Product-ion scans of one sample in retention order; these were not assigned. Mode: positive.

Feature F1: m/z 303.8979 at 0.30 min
90.9770 (rel. 100)  114.0927 (rel. 4)  139.0884 (rel. 3)  155.0722 (rel. 4)  158.1174 (rel. 6)  174.1122 (rel. 7)  202.1463 (rel. 5)  226.8965 (rel. 4)  263.9046 (rel. 17)  281.9192 (rel. 3)

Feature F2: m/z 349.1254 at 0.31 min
86.0611 (rel. 1)  90.9770 (rel. 4)  114.0926 (rel. 1)  129.0533 (rel. 1)  147.0028 (rel. 3)  155.0719 (rel. 1)  173.0683 (rel. 12)  174.0733 (rel. 1)  199.0494 (rel. 1)  239.0883 (rel. 5)  265.8919 (rel. 1)  349.1263 (rel. 100)

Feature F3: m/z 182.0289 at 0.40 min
80.9455 (rel. 2)  90.9481 (rel. 6)  95.0493 (rel. 3)  96.9722 (rel. 2)  102.9485 (rel. 3)  105.0337 (rel. 75)  106.0370 (rel. 2)  112.9669 (rel. 17)  113.9638 (rel. 78)  114.9483 (rel. 4)  116.9662 (rel. 15)  117.9459 (rel. 3)  130.9826 (rel. 18)  131.9538 (rel. 2)  131.9741 (rel. 40)  132.9587 (rel. 12)  135.9563 (rel. 3)  137.9639 (rel. 4)  140.9616 (rel. 5)  141.9583 (rel. 14)  144.9973 (rel. 15)  155.9745 (rel. 19)  156.9972 (rel. 8)  158.0169 (rel. 4)  158.9721 (rel. 7)  159.0129 (rel. 100)  159.9689 (rel. 19)  160.0134 (rel. 11)  161.0092 (rel. 6)  177.9561 (rel. 11)

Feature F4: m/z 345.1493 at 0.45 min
83.0504 (rel. 3)  111.0452 (rel. 7)  133.0872 (rel. 3)  148.9670 (rel. 3)  151.0879 (rel. 5)  155.0701 (rel. 45)  156.0749 (rel. 6)  163.9823 (rel. 3)  173.0820 (rel. 6)  217.1100 (rel. 14)  308.9019 (rel. 4)  345.1521 (rel. 100)

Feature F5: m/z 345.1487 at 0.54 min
111.0454 (rel. 16)  129.0560 (rel. 3)  132.8236 (rel. 3)  135.8760 (rel. 3)  155.0701 (rel. 66)  156.0748 (rel. 4)  173.0815 (rel. 7)  217.1070 (rel. 26)  218.0406 (rel. 3)  218.1114 (rel. 4)  308.9032 (rel. 3)  322.8663 (rel. 3)  345.1518 (rel. 100)

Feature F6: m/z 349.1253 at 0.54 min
90.0173 (rel. 2)  114.0922 (rel. 7)  136.0626 (rel. 3)  155.0599 (rel. 2)  155.0719 (rel. 7)  173.0697 (rel. 4)  214.9297 (rel. 2)  239.0884 (rel. 13)  244.2840 (rel. 2)  248.7338 (rel. 2)  349.1255 (rel. 100)

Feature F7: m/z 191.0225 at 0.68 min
84.9611 (rel. 4)  87.0452 (rel. 3)  100.9913 (rel. 11)  101.0604 (rel. 2)  105.9644 (rel. 8)  107.9611 (rel. 3)  116.9677 (rel. 10)  119.0016 (rel. 35)  123.9738 (rel. 3)  128.9515 (rel. 2)  129.0926 (rel. 9)  133.0665 (rel. 4)  137.0120 (rel. 25)  139.9820 (rel. 15)  145.0189 (rel. 7)  146.9632 (rel. 3)  161.0142 (rel. 3)  162.9574 (rel. 3)  163.0276 (rel. 100)  164.0335 (rel. 5)  167.9771 (rel. 20)  168.9796 (rel. 3)  173.0834 (rel. 4)  181.0408 (rel. 27)  191.0226 (rel. 12)

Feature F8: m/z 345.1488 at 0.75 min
93.0446 (rel. 2)  111.0442 (rel. 22)  140.0701 (rel. 3)  155.0701 (rel. 92)  156.0755 (rel. 14)  173.0696 (rel. 3)  173.0828 (rel. 5)  182.8224 (rel. 3)  217.1071 (rel. 19)  218.1126 (rel. 3)  239.0915 (rel. 3)  345.1518 (rel. 100)

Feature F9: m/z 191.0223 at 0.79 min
84.9610 (rel. 4)  87.0452 (rel. 3)  90.9491 (rel. 4)  100.9912 (rel. 9)  101.0611 (rel. 4)  105.9644 (rel. 9)  107.9612 (rel. 6)  116.9664 (rel. 15)  119.0017 (rel. 41)  129.0555 (rel. 3)  129.0909 (rel. 9)  133.0665 (rel. 6)  137.0120 (rel. 24)  139.9819 (rel. 22)  145.0189 (rel. 8)  155.0714 (rel. 2)  161.0133 (rel. 3)  163.0276 (rel. 100)  164.0337 (rel. 5)  167.9793 (rel. 34)  168.9804 (rel. 4)  169.9753 (rel. 2)  173.0830 (rel. 4)  181.0380 (rel. 29)  191.0253 (rel. 11)

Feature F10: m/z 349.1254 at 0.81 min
114.0925 (rel. 3)  136.0620 (rel. 2)  155.0714 (rel. 2)  173.0694 (rel. 2)  220.9084 (rel. 2)  239.0920 (rel. 11)  327.9323 (rel. 2)  349.1252 (rel. 100)

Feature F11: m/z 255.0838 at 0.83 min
84.9606 (rel. 3)  87.0450 (rel. 6)  89.0610 (rel. 13)  90.9485 (rel. 3)  133.0868 (rel. 4)  140.0679 (rel. 40)  175.8114 (rel. 3)  183.9135 (rel. 5)  200.9204 (rel. 3)  203.9410 (rel. 3)  213.9259 (rel. 29)  214.9235 (rel. 3)  231.9354 (rel. 4)  232.9309 (rel. 6)  250.9428 (rel. 5)  255.0834 (rel. 100)

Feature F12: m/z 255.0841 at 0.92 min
89.0609 (rel. 10)  95.0866 (rel. 3)  103.0761 (rel. 2)  133.0872 (rel. 4)  140.0680 (rel. 51)  159.9703 (rel. 3)  201.9245 (rel. 3)  203.9398 (rel. 4)  204.9377 (rel. 4)  213.9227 (rel. 26)  218.9331 (rel. 3)  231.9363 (rel. 5)  232.9317 (rel. 5)  233.0130 (rel. 5)  255.0838 (rel. 100)

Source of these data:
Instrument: Q Exactive
Preparation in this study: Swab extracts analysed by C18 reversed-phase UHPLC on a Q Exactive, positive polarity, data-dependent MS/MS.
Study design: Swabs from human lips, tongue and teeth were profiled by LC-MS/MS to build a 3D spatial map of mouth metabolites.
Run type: standard
Method: C18 RP-UHPLC, Q Exactive, positive mode
Data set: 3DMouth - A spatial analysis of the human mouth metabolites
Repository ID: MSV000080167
